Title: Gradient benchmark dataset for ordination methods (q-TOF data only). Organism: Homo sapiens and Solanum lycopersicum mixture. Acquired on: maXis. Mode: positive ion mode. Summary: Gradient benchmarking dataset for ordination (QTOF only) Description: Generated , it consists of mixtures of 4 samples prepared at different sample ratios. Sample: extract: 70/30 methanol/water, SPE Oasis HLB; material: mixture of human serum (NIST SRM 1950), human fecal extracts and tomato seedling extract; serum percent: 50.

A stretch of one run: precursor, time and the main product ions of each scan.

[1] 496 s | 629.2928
[163.082,0.05]; [167.110,0.05]; [189.136,0.05]; [260.060,0.05]; [270.976,0.08]; [522.204,0.04]; [569.258,0.04]; [622.030,0.05]; [626.277,0.04]; [629.295,1.00]

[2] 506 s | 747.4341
[107.082,0.06]; [150.102,0.06]; [156.085,0.06]; [197.127,0.06]; [211.137,0.07]; [261.216,0.06]; [283.067,0.06]; [293.218,0.06]; [312.138,0.06]; [335.243,0.07]; [336.256,0.06]; [385.187,0.06]; [416.803,0.07]; [434.875,0.06]; [469.202,0.09]; [491.227,0.06]; [519.289,0.25]; [521.298,0.09]; [582.424,0.06]; [583.416,0.07]; [670.098,0.07]; [731.995,0.06]; [747.427,1.00]

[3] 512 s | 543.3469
[86.096,0.04]; [104.107,0.51]; [111.113,0.02]; [124.997,0.02]; [146.982,0.25]; [163.007,0.02]; [176.993,0.03]; [184.074,0.10]; [198.972,0.05]; [216.978,0.02]; [240.098,0.04]; [254.997,0.03]; [283.254,0.03]; [296.946,0.04]; [334.950,0.02]; [341.225,0.02]; [341.306,0.28]; [342.304,0.04]; [364.971,0.03]; [447.268,0.03]; [477.220,0.04]; [487.280,1.00]; [488.276,0.10]; [495.241,0.03]; [503.251,0.02]; [506.368,0.11]; [507.354,0.04]

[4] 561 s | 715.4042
[95.084,0.02]; [121.101,0.04]; [127.044,0.02]; [137.096,0.04]; [151.076,0.02]; [171.121,0.02]; [183.057,0.03]; [207.141,0.02]; [241.032,0.02]; [247.135,0.06]; [281.179,0.02]; [299.112,0.04]; [307.235,0.02]; [308.228,0.03]; [328.100,0.02]; [465.212,0.12]; [466.165,0.02]; [469.277,0.03]; [479.162,0.02]; [491.260,0.25]; [492.265,0.09]; [493.264,0.02]; [547.577,0.02]; [651.277,0.02]; [715.401,1.00]

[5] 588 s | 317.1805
[95.087,0.07]; [110.975,0.07]; [128.988,0.04]; [145.012,0.04]; [146.997,0.04]; [155.034,0.03]; [161.011,0.04]; [163.113,0.03]; [165.006,0.11]; [165.036,0.03]; [166.028,0.02]; [167.039,0.04]; [179.026,0.04]; [189.046,0.07]; [203.064,0.04]; [213.077,0.03]; [227.098,0.06]; [228.097,0.02]; [233.125,0.03]; [245.105,0.07]; [257.106,0.04]; [261.160,0.03]; [277.117,0.03]; [279.126,0.03]; [280.134,0.03]; [285.131,0.03]; [297.137,0.03]; [317.180,1.00]

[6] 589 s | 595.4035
[317.178,1.00]; [318.181,0.17]; [335.189,0.68]; [336.192,0.13]; [337.189,0.02]

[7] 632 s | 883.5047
[108.086,0.03]; [184.076,0.04]; [209.145,0.03]; [219.020,0.04]; [239.237,0.04]; [250.161,0.03]; [283.020,0.04]; [283.182,0.03]; [305.974,0.04]; [329.101,0.03]; [349.170,0.04]; [395.279,0.03]; [401.119,0.03]; [520.433,0.03]; [521.420,0.04]; [627.267,0.11]; [659.363,0.05]; [660.367,0.05]; [721.460,0.05]; [722.460,0.03]; [743.426,0.03]; [883.496,1.00]

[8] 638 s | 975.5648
[283.147,0.08]; [353.290,0.05]; [536.067,0.05]; [538.724,0.05]; [681.332,0.08]; [764.856,0.05]; [834.532,0.05]; [858.424,0.05]; [882.034,0.06]; [892.498,0.05]; [975.561,1.00]

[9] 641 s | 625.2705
[393.972,0.05]; [413.979,0.03]; [415.975,0.03]; [455.990,0.04]; [475.995,0.04]; [477.991,0.06]; [540.008,0.16]; [541.007,0.05]; [558.018,0.05]; [622.031,1.00]; [623.033,0.32]

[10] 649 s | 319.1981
[84.959,0.13]; [146.996,0.20]; [149.072,0.13]; [199.058,0.15]; [208.060,0.13]; [211.027,0.20]; [217.081,0.15]; [272.891,0.22]; [319.194,1.00]

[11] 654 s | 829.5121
[147.112,0.04]; [150.052,0.05]; [167.994,0.04]; [203.046,0.05]; [233.191,0.05]; [270.183,0.05]; [283.031,0.05]; [301.012,0.05]; [333.197,0.09]; [467.867,0.04]; [477.222,0.05]; [519.295,0.14]; [520.288,0.05]; [551.297,0.08]; [566.544,0.06]; [568.552,0.04]; [573.427,0.05]; [573.485,0.15]; [619.346,0.05]; [723.898,0.04]; [746.997,0.04]; [827.518,0.08]; [829.507,1.00]

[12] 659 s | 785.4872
[109.096,0.03]; [131.091,0.03]; [137.097,0.03]; [147.117,0.02]; [149.094,0.03]; [184.029,0.03]; [184.074,1.00]; [185.081,0.10]; [219.171,0.07]; [229.158,0.03]; [253.104,0.02]; [275.203,0.06]; [307.221,0.03]; [312.229,0.03]; [318.006,0.03]; [333.243,0.03]; [335.258,0.05]; [349.235,0.04]; [423.206,0.03]; [440.265,0.02]; [491.260,0.03]; [507.266,0.03]; [519.307,0.04]; [535.273,0.03]; [609.449,0.05]; [656.911,0.03]; [785.478,0.26]

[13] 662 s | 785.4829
[91.030,0.02]; [173.135,0.02]; [184.074,0.76]; [185.074,0.07]; [196.054,0.02]; [203.059,0.02]; [243.085,0.02]; [275.206,0.03]; [299.191,0.02]; [307.226,0.04]; [308.228,0.02]; [317.203,0.02]; [335.248,0.02]; [469.269,0.02]; [491.215,0.02]; [491.263,0.19]; [492.205,0.02]; [492.266,0.05]; [493.264,0.02]; [507.252,0.03]; [519.288,0.03]; [520.287,0.02]; [535.290,0.08]; [536.288,0.05]; [599.490,0.02]; [609.457,0.02]; [675.411,0.02]; [785.479,1.00]

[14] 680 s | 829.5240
[123.108,0.23]; [140.070,0.21]; [184.070,0.34]; [239.236,0.23]; [269.181,0.34]; [313.276,0.37]; [333.197,0.36]; [334.213,0.21]; [335.259,0.32]; [336.233,0.20]; [343.005,0.20]; [360.119,0.24]; [413.219,0.26]; [453.207,0.25]; [507.407,0.60]; [519.284,0.45]; [520.300,0.37]; [551.282,1.00]; [552.276,0.32]; [559.296,0.22]; [566.545,0.35]; [573.491,0.66]; [651.438,0.21]; [731.432,0.29]; [732.426,0.31]; [747.011,0.22]; [747.909,0.24]; [785.975,0.20]

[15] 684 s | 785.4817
[119.080,0.02]; [126.056,0.02]; [135.119,0.03]; [184.074,1.00]; [185.078,0.06]; [213.161,0.02]; [243.091,0.03]; [261.212,0.02]; [307.231,0.03]; [308.857,0.02]; [315.189,0.06]; [316.202,0.03]; [335.254,0.02]; [336.257,0.02]; [491.264,0.21]; [492.264,0.08]; [507.206,0.03]; [507.261,0.20]; [508.256,0.03]; [519.303,0.04]; [520.300,0.04]; [533.274,0.09]; [534.271,0.02]; [591.300,0.02]; [623.428,0.02]; [715.397,0.03]; [783.465,0.80]; [785.480,0.98]

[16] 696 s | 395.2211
[116.969,0.16]; [116.987,0.15]; [118.982,0.14]; [130.998,0.28]; [143.001,0.13]; [145.013,0.26]; [147.016,0.14]; [148.960,0.24]; [156.977,0.13]; [157.018,0.34]; [158.009,0.16]; [167.035,0.24]; [169.033,0.18]; [170.994,0.38]; [171.034,0.25]; [173.012,0.26]; [174.989,0.97]; [176.986,0.33]; [177.003,0.32]; [187.002,0.13]; [189.006,1.00]; [190.995,0.17]; [191.014,0.17]; [199.026,0.24]; [203.022,0.15]; [217.038,0.14]; [229.042,0.15]; [349.185,0.17]

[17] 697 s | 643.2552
[109.068,0.06]; [157.023,0.07]; [160.088,0.06]; [161.132,0.07]; [219.135,0.06]; [255.214,0.06]; [273.124,0.06]; [296.870,0.06]; [307.161,0.08]; [341.156,0.10]; [355.111,0.05]; [385.160,0.05]; [505.220,0.06]; [517.381,0.06]; [537.220,0.06]; [569.224,0.06]; [613.241,0.07]; [640.268,0.06]; [640.417,0.09]; [643.254,1.00]

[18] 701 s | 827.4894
[109.097,0.03]; [134.101,0.03]; [204.091,0.03]; [233.152,0.03]; [311.152,0.03]; [313.289,0.03]; [331.115,0.03]; [331.185,0.04]; [335.275,0.04]; [336.740,0.03]; [519.290,0.32]; [520.297,0.07]; [549.265,0.12]; [550.285,0.05]; [566.545,0.05]; [567.587,0.03]; [742.859,0.04]; [827.495,1.00]

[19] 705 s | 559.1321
[117.960,0.02]; [121.102,0.03]; [184.884,0.02]; [193.204,0.02]; [223.059,0.03]; [224.066,0.07]; [225.054,0.09]; [226.049,0.02]; [254.150,0.02]; [268.998,0.02]; [270.986,0.02]; [283.052,0.03]; [285.014,0.04]; [286.018,0.03]; [287.012,0.05]; [288.010,0.02]; [288.997,0.02]; [299.057,0.03]; [300.062,0.03]; [301.060,0.06]; [302.065,0.04]; [303.059,0.02]; [356.074,0.04]; [357.074,0.05]; [358.074,0.03]; [359.068,0.02]; [389.845,0.02]; [559.131,1.00]

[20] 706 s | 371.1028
[142.064,0.06]; [149.043,0.07]; [169.035,0.06]; [205.111,0.07]; [225.049,0.10]; [250.968,0.14]; [265.023,0.09]; [266.996,0.38]; [267.997,0.06]; [268.980,0.34]; [269.978,0.11]; [281.051,0.18]; [283.032,0.22]; [284.030,0.13]; [284.972,0.16]; [285.010,1.00]; [286.010,0.35]; [287.009,0.16]; [287.994,0.06]; [288.972,0.07]; [299.062,0.51]; [300.059,0.15]; [301.064,0.08]; [303.025,0.12]; [304.019,0.07]; [311.860,0.07]; [355.066,0.07]; [369.181,0.06]

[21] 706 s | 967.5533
[184.074,0.05]; [227.020,0.05]; [291.192,0.06]; [314.289,0.05]; [377.136,0.05]; [540.718,0.04]; [659.379,0.04]; [711.324,0.07]; [805.505,0.05]; [827.489,0.11]; [967.555,1.00]

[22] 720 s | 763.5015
[79.057,0.03]; [86.099,0.04]; [109.102,0.03]; [135.118,0.04]; [147.115,0.04]; [165.124,0.04]; [184.074,1.00]; [185.077,0.24]; [186.081,0.06]; [207.141,0.03]; [215.191,0.05]; [233.189,0.03]; [253.152,0.03]; [259.211,0.04]; [275.206,0.03]; [277.220,0.05]; [307.230,0.33]; [308.229,0.08]; [342.958,0.03]; [351.255,0.06]; [352.256,0.04]; [379.214,0.03]; [457.231,0.03]; [459.106,0.03]; [583.447,0.05]; [746.516,0.03]; [760.570,0.03]; [761.483,0.03]

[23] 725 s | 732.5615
[86.099,0.11]; [94.063,0.05]; [117.072,0.06]; [169.155,0.10]; [184.075,1.00]; [191.177,0.07]; [209.183,0.12]; [245.221,0.06]; [250.258,0.14]; [251.247,0.06]; [262.254,0.37]; [263.242,0.17]; [264.241,0.07]; [268.260,0.11]; [269.286,0.06]; [272.261,0.19]; [273.259,0.07]; [280.266,0.38]; [281.265,0.11]; [298.274,0.10]; [382.327,0.06]; [534.492,0.24]; [535.494,0.05]; [552.523,0.09]; [598.274,0.06]; [613.280,0.07]; [650.434,0.07]; [657.287,0.07]

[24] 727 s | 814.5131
[181.083,0.08]; [184.072,0.95]; [185.080,0.09]; [186.083,0.11]; [244.215,0.11]; [284.820,0.09]; [297.140,0.07]; [317.206,0.08]; [347.050,0.08]; [348.283,0.07]; [453.854,0.10]; [519.298,0.40]; [520.288,0.11]; [521.300,0.15]; [535.287,0.12]; [535.327,0.09]; [536.288,0.12]; [622.995,0.07]; [814.522,1.00]

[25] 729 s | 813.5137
[95.090,0.01]; [119.951,0.02]; [153.125,0.02]; [155.069,0.02]; [184.074,0.12]; [185.073,0.03]; [186.944,0.02]; [188.949,0.01]; [202.080,0.02]; [203.052,0.02]; [261.222,0.02]; [277.211,0.01]; [299.202,0.02]; [301.011,0.02]; [317.210,0.02]; [333.173,0.01]; [334.246,0.01]; [335.258,0.02]; [367.096,0.01]; [381.293,0.02]; [398.264,0.02]; [519.231,0.02]; [519.294,0.23]; [520.303,0.06]; [521.314,0.01]; [535.296,0.08]; [536.294,0.04]; [813.513,1.00]

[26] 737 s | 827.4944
[86.095,0.05]; [105.074,0.05]; [184.076,0.06]; [185.038,0.05]; [185.113,0.06]; [231.034,0.05]; [269.039,0.05]; [279.198,0.05]; [284.820,0.05]; [305.251,0.06]; [305.978,0.07]; [331.181,0.09]; [335.255,0.07]; [434.876,0.05]; [508.283,0.05]; [519.301,0.31]; [520.296,0.07]; [541.366,0.05]; [549.264,0.07]; [703.426,0.07]; [729.411,0.08]; [807.699,0.05]; [809.472,0.08]; [810.486,0.10]; [811.484,0.05]; [825.486,0.05]; [827.492,1.00]

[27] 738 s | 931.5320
[95.049,0.24]; [121.096,0.24]; [184.073,0.50]; [235.932,0.25]; [243.225,0.21]; [293.198,0.28]; [305.978,0.47]; [335.057,0.24]; [347.098,0.22]; [369.240,0.22]; [392.138,0.22]; [393.304,0.24]; [401.172,0.23]; [418.196,0.25]; [568.772,0.22]; [575.506,0.21]; [597.417,0.24]; [653.324,1.00]; [681.354,0.33]; [770.500,0.22]

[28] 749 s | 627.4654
[105.069,0.07]; [133.100,0.06]; [135.117,0.08]; [137.097,0.07]; [143.087,0.07]; [175.118,0.07]; [219.173,0.23]; [220.187,0.07]; [275.202,0.07]; [323.209,0.06]; [393.987,0.07]; [395.970,0.07]; [478.988,0.08]; [517.380,0.06]; [540.010,0.07]; [541.014,0.07]; [542.005,0.15]; [543.013,0.09]; [546.256,0.13]; [547.265,0.12]; [560.024,0.09]; [606.269,0.09]; [607.286,0.14]; [623.030,0.07]; [624.035,1.00]; [624.272,0.12]; [625.032,0.28]; [625.313,0.06]

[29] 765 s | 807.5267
[109.102,0.03]; [125.001,0.07]; [146.981,0.06]; [183.076,0.02]; [184.073,1.00]; [185.078,0.07]; [186.072,0.03]; [293.212,0.03]; [333.243,0.04]; [497.314,0.05]; [548.466,0.03]; [551.286,0.06]; [560.829,0.03]; [709.414,0.02]; [805.490,0.03]; [805.565,0.02]; [807.524,0.35]

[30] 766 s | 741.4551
[93.069,0.08]; [111.046,0.09]; [121.097,0.08]; [127.043,0.05]; [184.072,0.04]; [196.069,0.05]; [249.174,0.05]; [251.186,0.04]; [277.180,0.06]; [306.281,0.32]; [307.227,0.14]; [307.264,0.05]; [307.288,0.04]; [326.788,0.05]; [337.276,0.12]; [338.279,0.05]; [419.737,0.05]; [451.309,0.05]; [491.266,0.48]; [492.261,0.11]; [519.297,0.05]; [529.388,0.05]; [571.481,0.05]; [579.412,0.06]; [629.455,0.13]; [630.450,0.07]; [738.517,0.05]; [741.451,1.00]
